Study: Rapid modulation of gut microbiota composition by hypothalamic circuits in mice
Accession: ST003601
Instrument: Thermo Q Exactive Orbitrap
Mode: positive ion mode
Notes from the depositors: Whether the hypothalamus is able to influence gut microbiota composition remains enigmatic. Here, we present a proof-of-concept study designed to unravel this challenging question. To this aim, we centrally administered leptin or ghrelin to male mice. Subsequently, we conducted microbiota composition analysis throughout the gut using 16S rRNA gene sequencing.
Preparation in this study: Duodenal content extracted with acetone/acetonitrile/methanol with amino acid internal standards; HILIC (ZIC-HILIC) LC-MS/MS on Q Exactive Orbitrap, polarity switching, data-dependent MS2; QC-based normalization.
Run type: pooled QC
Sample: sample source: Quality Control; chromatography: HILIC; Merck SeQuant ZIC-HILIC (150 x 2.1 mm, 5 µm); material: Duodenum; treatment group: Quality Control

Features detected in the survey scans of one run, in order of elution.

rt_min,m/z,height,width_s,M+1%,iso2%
7.44,145.1334,1.5e5,55,-,-
7.44,165.1021,1.5e5,46,-,-
7.44,112.0757,1.2e5,59,-,-
7.44,228.1956,1.1e5,55,-,-
7.44,501.2657,1.0e5,16,-,-
7.44,83.0677,1.0e5,91,-,-
7.44,106.0524,9.5e4,39,-,-
7.44,124.0523,9.4e4,33,-,-
7.44,306.2788,9.3e4,69,-,-
7.44,269.1071,9.0e4,26,-,-
7.44,180.1018,8.9e4,20,-,-
7.44,172.1330,8.3e4,49,-,-
7.44,96.0443,8.1e4,56,-,-
7.44,181.0970,7.9e4,20,-,-
7.44,182.0812,6.5e4,29,-,-
7.44,222.1486,6.4e4,26,-,-
7.44,182.1539,5.9e4,26,-,-
7.44,168.1230,5.7e4,23,-,-
7.44,156.0767,5.7e4,26,-,-
7.44,143.1179,4.8e4,23,-,-
7.44,239.1487,4.3e4,23,-,-
7.44,72.0444,4.3e4,39,-,-
7.50,130.1590,1.6e6,33,9,-
7.50,204.0866,1.6e6,13,-,-
7.50,165.0770,1.2e6,81,-,-
7.50,221.0953,1.2e6,10,-,-
7.50,362.2095,1.1e6,16,18,-
7.50,350.1011,7.3e5,23,-,-
7.50,505.1925,6.8e5,13,-,-
7.50,148.0968,3.2e5,33,-,-
7.50,144.0655,2.4e5,33,-,-
7.50,126.0549,1.6e5,33,-,-
7.50,122.0600,1.1e5,49,-,-
7.50,110.0600,1.1e5,26,-,-
7.50,459.2631,1.0e5,20,-,-
7.50,209.0920,9.9e4,75,-,-
7.50,83.0694,9.5e4,95,-,-
7.50,155.0814,9.5e4,33,-,-
7.50,94.0651,9.4e4,13,-,-
7.50,82.0527,7.8e4,147,-,-
7.50,227.1753,7.6e4,30,-,-
7.50,788.6054,6.3e4,23,-,-
7.50,111.0201,5.5e4,26,-,-
7.50,175.1077,5.4e4,30,-,-
7.50,136.1121,4.4e4,20,-,-
7.55,160.1328,1.9e6,13,-,-
7.55,144.1019,1.9e6,13,-,-
7.55,279.0794,1.1e6,23,13,-
7.55,586.3596,1.6e5,20,-,-
7.55,332.2173,8.2e4,30,-,-
7.61,415.2910,1.1e6,26,-,-
7.61,464.3132,1.1e6,10,-,-
7.61,122.0964,5.5e5,46,-,-
7.61,60.0810,3.3e5,42,-,-
7.61,532.2935,3.2e5,13,-,-
7.61,514.3597,3.0e5,33,-,-
7.61,75.0998,1.9e5,16,-,-
7.61,141.1023,1.8e5,39,-,-
7.61,374.2530,1.6e5,23,-,-
7.61,232.1675,1.5e5,16,-,-
7.61,168.0653,1.1e5,46,-,-
7.61,98.0600,9.8e4,55,-,-
7.61,127.0502,7.3e4,65,-,-
7.61,224.0115,7.2e4,33,-,-
7.66,318.1809,8.5e5,13,-,-
7.66,304.2113,4.9e5,16,-,-
7.66,70.0652,4.4e5,33,-,-
7.66,142.0263,4.3e5,13,-,-
7.66,88.1120,3.6e5,62,-,-
7.66,500.3037,2.6e5,13,-,-
7.66,230.1516,2.5e5,20,-,-
7.66,614.3293,2.4e5,16,-,-
7.66,127.0866,1.8e5,59,-,-
7.66,517.3301,1.6e5,10,-,-
7.66,125.0709,1.4e5,62,-,-
7.66,174.1273,1.1e5,59,-,-
7.66,604.3151,9.9e4,23,-,-
7.66,130.5332,7.3e4,62,-,-
7.72,314.2069,1.7e6,23,19,-
7.72,146.9803,1.3e6,42,-,-
7.72,160.1224,1.3e6,16,-,-
7.72,84.0574,1.3e6,43,-,-
7.72,768.5536,7.3e5,13,54,-
7.72,160.1462,7.3e5,13,-,-
7.72,83.0804,4.9e5,36,-,-
7.72,348.1946,4.2e5,13,-,-
7.72,194.0479,2.8e5,16,-,-
7.72,445.2477,2.7e5,26,-,-
7.72,115.0865,2.3e5,56,-,-
7.72,74.0600,2.2e5,62,-,-
7.72,96.0808,1.6e5,13,-,-
7.72,230.1862,1.4e5,16,-,-
7.72,102.1277,1.3e5,26,-,-
7.72,120.1018,1.3e5,39,-,-
7.72,359.2284,1.2e5,23,-,-
7.72,83.0475,1.0e5,42,-,-
7.72,212.1491,1.0e5,52,-,-
7.72,115.0632,9.5e4,26,-,-
7.72,142.0863,8.8e4,49,-,-
7.72,89.5066,8.3e4,29,-,-
7.77,188.1279,1.6e6,16,-,-
7.77,376.2226,1.1e6,16,23,-
7.77,297.1264,9.5e5,10,-,-
7.77,204.1230,9.0e5,16,-,-
7.77,413.2754,7.1e5,20,-,-
7.77,508.3399,7.0e5,16,-,-
7.77,101.0597,6.5e5,13,-,-
7.77,304.1021,4.2e5,20,-,-
7.77,240.1228,1.7e5,16,-,-
7.77,134.0811,1.5e5,56,-,-
7.77,373.2440,1.4e5,23,-,-
7.77,103.0946,1.3e5,56,-,-
7.77,128.0705,1.2e5,43,-,-
7.77,83.0487,1.2e5,19,-,-
7.77,300.2011,1.2e5,52,-,-
7.77,151.0964,1.0e5,49,-,-
7.77,131.1179,9.8e4,56,-,-
7.77,123.0854,9.7e4,49,-,-
7.77,117.0658,5.9e4,36,-,-
7.77,377.3237,5.5e4,65,-,-
7.83,394.1794,6.8e5,13,-,-
7.83,128.0818,4.3e5,16,-,-
7.83,222.0970,4.2e5,16,-,-
7.83,83.0397,4.1e5,39,-,-
7.83,274.1757,3.9e5,16,-,-
7.83,447.2622,3.7e5,19,-,-
7.83,70.0644,2.5e5,13,-,-
7.83,371.3261,2.4e5,16,-,-
7.83,526.3592,1.7e5,13,-,-
7.83,139.0865,1.6e5,42,-,-
7.83,500.3442,1.6e5,13,-,-
7.83,505.3019,1.4e5,13,-,-
7.83,171.1129,1.3e5,26,-,-
7.83,166.0805,1.2e5,62,-,-
7.83,103.9552,9.0e4,55,-,-
7.83,153.0657,8.8e4,62,-,-
7.83,206.0845,8.1e4,69,-,-
7.83,219.1338,7.7e4,29,-,-
7.83,195.0877,7.1e4,52,-,-
7.83,181.0719,7.0e4,62,-,-
7.83,213.1232,6.7e4,49,-,-
7.83,125.1073,6.1e4,39,-,-
7.83,159.1241,5.2e4,26,-,-
7.88,118.0862,1.8e6,33,-,-
7.88,435.2598,1.7e6,19,-,-
7.88,116.0706,9.4e5,62,6,-
7.88,110.0200,9.3e5,49,-,-
7.88,60.0447,7.8e5,20,-,-
7.88,449.2752,7.5e5,10,24,-
7.88,343.2951,6.9e5,13,-,-
7.88,268.1036,5.6e5,59,-,-
7.88,138.0912,4.6e5,13,-,-
7.88,498.3283,4.1e5,10,-,-
7.88,64.0160,3.5e5,46,-,-
7.88,267.1336,3.4e5,13,-,-
7.88,360.1938,2.1e5,23,-,-
7.88,225.0980,2.1e5,72,-,-
7.88,201.1232,1.9e5,23,-,-
7.88,160.1082,1.9e5,16,-,-
7.88,121.0648,1.7e5,26,-,-
7.88,295.1649,1.6e5,13,-,-
7.88,360.2022,1.6e5,26,-,-
7.88,290.1957,1.5e5,13,-,-
7.88,111.0553,1.4e5,59,-,-
7.88,473.2757,1.3e5,26,-,-
7.88,332.2066,1.2e5,13,-,-
7.88,155.1178,9.2e4,65,-,-
7.88,149.0460,8.6e4,23,-,-
7.88,124.1000,8.0e4,72,-,-
7.88,134.0269,7.8e4,13,-,-
7.88,359.1443,7.7e4,13,-,-
7.88,122.0844,7.5e4,20,-,-
7.88,180.1016,7.5e4,20,-,-
7.88,282.2789,7.1e4,49,-,-
7.88,62.0432,6.0e4,23,-,-
7.93,102.0913,1.9e6,111,-,-
7.93,206.0446,1.5e6,13,-,-
7.93,316.1750,1.5e6,13,18,-
7.93,401.2753,1.4e6,13,22,-
7.93,88.0757,1.4e6,29,-,-
7.93,130.1590,1.4e6,26,-,-
7.93,182.9850,8.6e5,43,-,-
7.93,141.1134,5.3e5,23,-,-
7.93,88.0392,4.2e5,59,-,-
7.93,120.0807,3.6e5,16,-,-
7.93,759.5718,3.2e5,29,-,-
7.93,425.2754,3.1e5,16,-,-
7.93,546.3290,2.6e5,13,-,-
7.93,156.1383,2.3e5,42,-,-
7.93,66.0340,2.2e5,69,-,-
7.93,122.0270,2.1e5,46,-,-
7.93,194.1174,1.7e5,23,-,-
7.93,79.9898,1.7e5,52,-,-
7.93,185.1284,1.5e5,29,-,-
7.93,113.0709,1.4e5,59,-,-
7.93,226.1184,1.2e5,26,-,-
7.93,486.3281,1.1e5,36,-,-
7.93,197.0008,1.1e5,39,-,-
7.93,82.0526,9.4e4,16,-,-
7.93,126.0661,8.3e4,69,-,-
7.93,124.0869,7.9e4,16,-,-
7.93,158.1175,7.8e4,72,-,-
7.93,184.9854,7.7e4,20,-,-
7.93,83.0691,7.3e4,36,-,-
7.93,69.0448,7.2e4,49,-,-
7.93,110.5217,6.5e4,20,-,-
7.93,179.0638,4.9e4,23,-,-
7.99,130.1087,1.7e6,13,-,-
7.99,146.1175,1.1e6,29,-,-
7.99,512.3438,9.9e5,13,-,-
7.99,167.0926,5.8e5,20,-,-
7.99,445.3017,4.3e5,13,23,-
7.99,124.0757,4.1e5,13,-,-
7.99,155.0814,3.8e5,20,-,-
7.99,350.2068,3.4e5,23,-,-
7.99,181.0971,2.7e5,16,-,-
7.99,83.0655,1.9e5,53,-,-
7.99,150.0583,1.9e5,65,-,-
7.99,143.0815,1.2e5,65,-,-
7.99,157.1334,1.0e5,20,-,-
7.99,157.0973,8.5e4,13,-,-
7.99,152.0498,6.1e4,20,-,-
8.04,130.1226,1.9e6,16,-,-
8.04,180.1455,1.1e6,10,-,-
8.04,792.5882,6.1e5,13,-,-
8.04,334.1791,4.3e5,10,-,-
8.04,433.2464,3.5e5,23,-,-
8.04,81.0423,1.1e5,17,-,-
8.04,357.3553,9.1e4,72,-,-
8.04,92.0368,6.0e4,26,-,-
8.04,147.0764,5.6e4,13,-,-
8.10,413.2753,7.6e5,13,-,-
8.10,346.2331,7.3e5,30,-,-
8.10,824.6152,4.2e5,10,-,-
8.15,796.5831,7.2e5,13,-,-
8.15,794.6039,4.9e5,17,52,-
8.15,839.6331,1.6e5,13,-,-
8.15,431.2861,1.6e5,20,-,-
8.15,140.0816,1.6e5,26,-,-
8.21,217.1544,1.4e6,13,-,-
8.21,768.5877,1.3e6,13,50,-
8.21,263.1387,1.1e6,13,-,-
8.21,87.1746,1.0e6,10,-,-
8.21,387.2596,9.1e5,13,-,-
8.21,76.0757,4.9e5,17,-,-
8.21,768.5517,4.1e5,20,57,-
8.27,399.2598,8.5e5,17,19,-
8.27,629.3862,6.9e5,10,-,-
8.27,116.1069,5.4e5,17,-,-
8.27,184.0722,1.5e5,20,-,-
8.27,87.6219,9.0e4,13,-,-
8.32,144.0807,1.7e6,20,-,-
8.32,772.5835,1.2e6,16,44,19
8.32,92.0024,5.5e5,13,-,-
8.32,189.6401,3.6e5,13,-,-
8.32,84.5069,2.8e5,13,-,-
8.32,815.6318,1.8e5,13,-,-
8.32,184.0647,1.5e5,20,-,-
8.37,84.2830,8.9e5,23,-,-
8.37,758.6391,8.5e5,13,-,-
8.37,732.5522,6.7e5,19,-,-
8.37,800.6151,5.5e5,23,50,-
8.37,196.6479,1.4e5,13,-,-
8.43,215.1387,1.4e6,13,-,-
8.43,336.1910,1.1e6,23,-,-
8.43,889.6993,7.7e5,13,50,-
8.43,863.6791,6.5e5,10,-,-
8.43,746.6052,5.7e5,10,-,-
8.43,744.5891,5.1e5,19,-,-
8.43,290.1592,4.6e5,19,-,-
8.48,104.1014,1.7e6,16,-,-
8.48,110.0199,9.2e5,39,-,-
8.48,442.2654,6.0e5,13,-,-
8.53,263.1386,1.8e6,19,13,-
8.53,173.1284,1.5e6,26,-,-
8.53,209.0919,1.2e6,10,-,-
8.53,429.2705,5.9e5,26,-,-
8.53,530.2969,5.7e5,16,-,-
8.53,75.0311,4.3e5,10,-,-
8.53,463.2546,3.6e5,29,-,-
8.53,85.0282,3.5e5,23,-,-
8.59,134.0810,1.8e6,16,-,-
8.59,74.0964,1.3e6,13,-,-
8.59,782.5688,1.3e6,16,-,-
8.59,385.2440,9.4e5,16,-,-
8.59,360.1910,7.3e5,16,-,-
8.59,810.5993,7.0e5,16,-,-
8.59,72.0808,6.0e5,35,-,-
8.59,425.2753,3.0e5,19,-,-
8.59,174.1123,2.3e5,19,-,-
8.59,529.3338,1.4e5,42,-,-
8.64,61.0399,1.9e6,61,-,-
8.64,118.0650,1.8e6,19,-,-
8.64,144.9821,1.4e6,22,-,-
8.64,182.9850,1.0e6,22,-,-
8.64,130.1590,9.4e5,32,-,-
8.64,320.1631,7.6e5,19,-,-
8.64,360.2122,6.6e5,16,-,-
8.64,235.1108,6.2e5,16,-,-
8.64,112.0505,6.1e5,19,-,-
8.64,88.0757,5.6e5,13,-,-
8.64,146.9803,5.5e5,22,-,-
8.64,60.0446,5.3e5,84,-,-
8.64,326.2070,5.0e5,16,-,-
8.64,417.2702,4.3e5,19,-,-
8.64,504.2807,4.0e5,19,-,-
8.64,139.0876,3.8e5,19,-,-
8.64,124.0586,3.7e5,35,-,-
8.64,444.2811,3.5e5,16,-,-
8.64,142.1226,3.3e5,16,-,-
8.64,88.1120,3.3e5,32,-,-
8.64,76.0757,3.1e5,19,-,-
8.64,62.0601,2.6e5,19,-,-
8.64,70.0652,2.6e5,19,-,-
8.64,200.1643,2.4e5,19,-,-
8.64,194.1175,1.7e5,26,-,-
8.64,534.3276,1.1e5,42,-,-
8.69,403.2546,1.9e6,16,21,-
8.69,389.2389,1.8e6,10,-,-
8.69,300.1913,1.6e6,16,12,-
8.69,295.1649,1.2e6,22,-,-
8.69,302.1494,9.8e5,13,-,-
8.69,785.6510,6.6e5,13,-,-
8.69,126.0661,6.3e5,19,-,-
8.69,407.2283,5.4e5,13,-,-
8.69,759.6344,5.1e5,13,-,-
8.69,393.2120,5.0e5,13,-,-
8.69,831.6937,4.0e5,10,-,-
8.69,500.3074,3.2e5,26,-,-
8.69,87.0439,2.7e5,10,-,-
8.69,157.1334,1.8e5,19,-,-
8.69,61.0286,1.7e5,10,-,-
8.69,364.1884,1.6e5,32,-,-
8.69,569.3644,1.4e5,13,-,-
8.69,195.1226,1.3e5,19,-,-
8.75,312.1913,1.8e6,13,-,-
8.75,161.0919,1.7e6,13,-,-
8.75,318.2018,1.5e6,19,-,-
8.75,731.6051,1.3e6,10,42,-
8.75,345.2128,1.1e6,10,-,-
8.75,150.0774,5.8e5,13,-,-
8.75,415.2543,5.5e5,19,-,-
8.75,146.1242,4.0e5,16,-,-
8.75,83.0812,2.9e5,42,-,-
8.80,359.2283,1.1e6,26,17,-
8.80,721.5844,1.0e6,10,-,-
8.80,691.5658,8.8e5,13,-,-
8.80,442.2655,8.7e5,10,-,-
8.80,717.5896,7.3e5,10,-,-
8.80,403.2001,4.4e5,13,-,-
8.80,132.1379,4.3e5,13,-,-
8.80,350.1737,3.9e5,10,-,-
8.80,330.2016,3.6e5,16,-,-
8.80,184.0644,2.8e5,16,-,-
8.80,405.2131,1.6e5,39,-,-
8.80,320.2062,1.5e5,13,-,-
8.80,388.2535,1.2e5,42,-,-
8.80,210.1124,9.2e4,16,-,-
8.80,287.1790,8.7e4,29,-,-
8.86,144.0808,1.5e6,16,-,-
8.86,118.0651,1.2e6,13,-,-
8.86,83.0579,7.8e5,23,-,-
8.86,130.1086,4.5e5,26,-,-
8.86,391.2005,3.8e5,13,-,-
8.86,359.1032,3.7e5,13,-,-
8.86,474.2917,3.1e5,13,-,-
8.86,180.1017,1.7e5,23,-,-
8.86,70.0652,1.5e5,35,-,-
8.86,96.0574,8.8e4,68,-,-
8.91,480.3446,1.9e6,10,-,-
8.91,274.1757,1.2e6,16,12,-
8.91,417.2340,1.1e6,13,-,-
8.91,82.0481,9.8e5,42,-,-
8.91,346.1968,7.1e5,16,-,-
8.91,83.0575,6.3e5,26,-,-
8.91,184.0722,5.8e5,23,-,-
8.91,67.0418,5.7e5,48,-,-
8.91,560.3076,4.8e5,16,33,-
8.91,352.1864,3.8e5,10,-,-
8.91,431.2498,3.7e5,13,-,-
8.91,186.1124,3.2e5,13,-,-
8.91,112.0756,2.4e5,23,-,-
8.91,76.0393,2.2e5,52,-,-
8.91,246.1334,2.1e5,20,-,-
8.91,240.1090,1.5e5,23,-,-
8.91,69.0448,9.4e4,29,-,-
8.96,538.3862,1.1e6,10,-,-
8.96,176.1280,1.1e6,16,-,-
8.96,223.1075,8.8e5,13,-,-
8.96,134.1174,8.2e5,16,-,-
8.96,276.1341,5.8e5,10,-,-
8.96,433.2652,4.9e5,13,-,-
8.96,659.3389,4.6e5,13,-,-
8.96,171.1491,4.0e5,13,-,-
8.96,171.1127,3.5e5,13,-,-
8.96,114.0550,3.4e5,26,-,-
8.96,377.1849,2.1e5,16,-,-
8.96,423.2236,2.0e5,16,-,-
8.96,106.0524,1.0e5,74,-,-
9.02,548.3700,2.7e5,13,-,-
